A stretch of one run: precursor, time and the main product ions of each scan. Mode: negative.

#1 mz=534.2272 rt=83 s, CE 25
10-100%: 158.9756 / 168.0446 / 280.2456 / 454.1911 / 524.8481

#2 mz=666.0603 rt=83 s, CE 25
10-100%: 666.0601 | 0-10%: 166.5101

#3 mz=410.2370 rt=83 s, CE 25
10-100%: 410.2370 | 0-10%: 410.1068

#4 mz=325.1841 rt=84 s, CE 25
10-100%: 325.1839 | 0-10%: 85.0139 / 102.0864 / 151.0256 / 238.1704 / 281.2249 / 301.2298

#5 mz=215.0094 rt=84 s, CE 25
10-100%: 215.0093 | 0-10%: 214.9603 / 215.0480 / 215.0578 / 215.1277 / 215.1642

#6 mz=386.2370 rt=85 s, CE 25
10-100%: 386.2369 | 0-10%: 96.5566

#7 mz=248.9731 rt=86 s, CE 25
10-100%: 248.9729 | 0-10%: 112.9845 / 151.0253

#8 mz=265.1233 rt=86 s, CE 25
10-100%: 265.1227 | 0-10%: 91.0982 / 95.9682 / 96.9589 / 112.9846 / 124.0066 / 226.8289 / 226.8534 / 244.7769 / 247.1103

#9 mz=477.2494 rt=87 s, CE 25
10-100%: 130.9974 / 154.8386 / 156.0054 / 174.0156 / 228.7359 / 252.2038 / 299.1996 / 301.2258 / 401.2703 / 431.3186 / 452.1718

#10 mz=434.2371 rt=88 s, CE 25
10-100%: 434.2369 | 0-10%: 124.0064 / 126.0014 / 229.8517 / 234.7298 / 282.8584 / 384.2640

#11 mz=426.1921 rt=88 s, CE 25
10-100%: 426.1932 | 0-10%: 84.9830 / 98.2835 / 99.0416 / 122.5927 / 151.5123 / 231.5157 / 243.4231 / 399.4966

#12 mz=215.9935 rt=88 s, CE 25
10-100%: 215.9930 | 0-10%: 144.0085 / 148.0432

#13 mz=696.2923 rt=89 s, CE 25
10-100%: 128.9586 / 283.2430 / 327.2327 / 552.3101 | 0-10%: 110.9495 / 129.0179 / 142.9719 / 203.7958 / 227.9208 / 242.0797 / 255.9303 / 301.2125 / 560.6907 / 601.8803 / 653.3157

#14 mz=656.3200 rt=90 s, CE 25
10-100%: 89.0234 / 112.9846 / 152.9952 / 196.0378 / 268.0584 / 283.2437 / 327.2328 / 524.2786 / 656.3195 | 0-10%: 75.9510 / 88.0027 / 214.0476 / 229.1956 / 301.2122 / 341.7531 / 365.3022 / 552.3094 / 596.3105

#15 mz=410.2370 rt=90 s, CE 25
10-100%: 410.2372 | 0-10%: 410.1102

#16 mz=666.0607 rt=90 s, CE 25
10-100%: 666.0604 | 0-10%: 301.2042 / 301.2440 / 333.0887

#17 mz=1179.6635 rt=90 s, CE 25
10-100%: 283.2431 / 327.2329 / 552.3099 | 0-10%: 138.0741 / 152.9951 / 224.0691 / 226.9179 / 229.1972 / 242.0792 / 301.2195 / 612.3331

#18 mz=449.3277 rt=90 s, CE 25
10-100%: 449.3277 | 0-10%: 76.6183 / 92.8245 / 112.3297 / 229.5762 / 270.2369

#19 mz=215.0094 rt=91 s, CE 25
10-100%: 215.0094 | 0-10%: 214.9607 / 215.0484 / 215.0577 / 215.1280 / 215.1646

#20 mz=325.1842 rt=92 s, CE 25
10-100%: 325.1840 | 0-10%: 281.2271

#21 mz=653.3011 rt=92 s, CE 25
10-100%: 653.3019 | 0-10%: 75.9801 / 78.9578 / 131.0552 / 224.1941 / 285.1257 / 301.2095 / 447.1344 / 515.5511

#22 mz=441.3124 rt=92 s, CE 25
10-100%: 131.0816 / 441.3132 | 0-10%: 115.9205 / 127.9628 / 129.1030 / 226.7582 / 301.2235

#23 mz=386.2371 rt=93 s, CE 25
10-100%: 386.2372 | 0-10%: 227.0799 / 301.2335

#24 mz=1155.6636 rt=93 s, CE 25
10-100%: 283.2434 / 303.2329 / 327.2329 / 528.3096 / 552.3099 | 0-10%: 152.9950 / 168.0427 / 224.0683 / 229.1958 / 242.0798 / 259.2440 / 301.2046 / 588.3362 / 612.3327

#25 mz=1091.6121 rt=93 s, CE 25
10-100%: 283.2431 / 327.2329 / 524.2781 | 0-10%: 78.9580 / 131.0671 / 140.0111 / 196.0374 / 214.0483 / 229.1953 / 249.1862 / 297.2208 / 301.2188

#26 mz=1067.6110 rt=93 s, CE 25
10-100%: 283.2432 / 303.2331 / 327.2329 / 524.2784 | 0-10%: 78.9578 / 131.0662 / 140.0107 / 191.1797 / 196.0375 / 214.0484 / 229.1961 / 259.2424 / 283.2075 / 297.2238 / 500.2787

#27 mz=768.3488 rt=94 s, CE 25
10-100%: 283.2428 / 327.2330 / 524.2789 | 0-10%: 76.9988 / 196.0374 / 197.2348 / 214.0481 / 229.1962 / 231.8837 / 246.8701 / 301.2277 / 533.6179

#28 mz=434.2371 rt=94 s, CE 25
10-100%: 124.0065 / 434.2371 | 0-10%: 110.9540 / 152.9939 / 301.2167 / 357.9807

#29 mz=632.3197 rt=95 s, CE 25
10-100%: 112.9846 / 152.9949 / 196.0371 / 268.0593 / 303.2327 / 500.2790 / 632.3199 | 0-10%: 88.0029 / 89.0234 / 214.0476 / 259.2427 / 267.7371 / 433.3168 / 504.3187 / 542.2831 / 572.3043

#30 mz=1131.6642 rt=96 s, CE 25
10-100%: 279.2329 / 283.2428 / 303.2329 / 327.2329 / 504.3097 / 528.3096 / 552.3101 | 0-10%: 132.0748 / 138.0748 / 152.9949 / 168.0423 / 224.0688 / 229.1972 / 242.0799 / 259.2433 / 301.2154 / 564.3298 / 588.3317 / 612.3314

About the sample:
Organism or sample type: Mus musculus
Mass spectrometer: Thermo Q Exactive Plus Orbitrap
Study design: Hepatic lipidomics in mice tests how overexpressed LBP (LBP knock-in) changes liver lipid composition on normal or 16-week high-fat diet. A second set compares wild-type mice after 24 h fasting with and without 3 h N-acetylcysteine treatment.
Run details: genotype: wild type; time: 3 h NAC; material: liver; method: negative mode, reversed phase C18; treatment: 24 h fasting then N-acetylcysteine
Study: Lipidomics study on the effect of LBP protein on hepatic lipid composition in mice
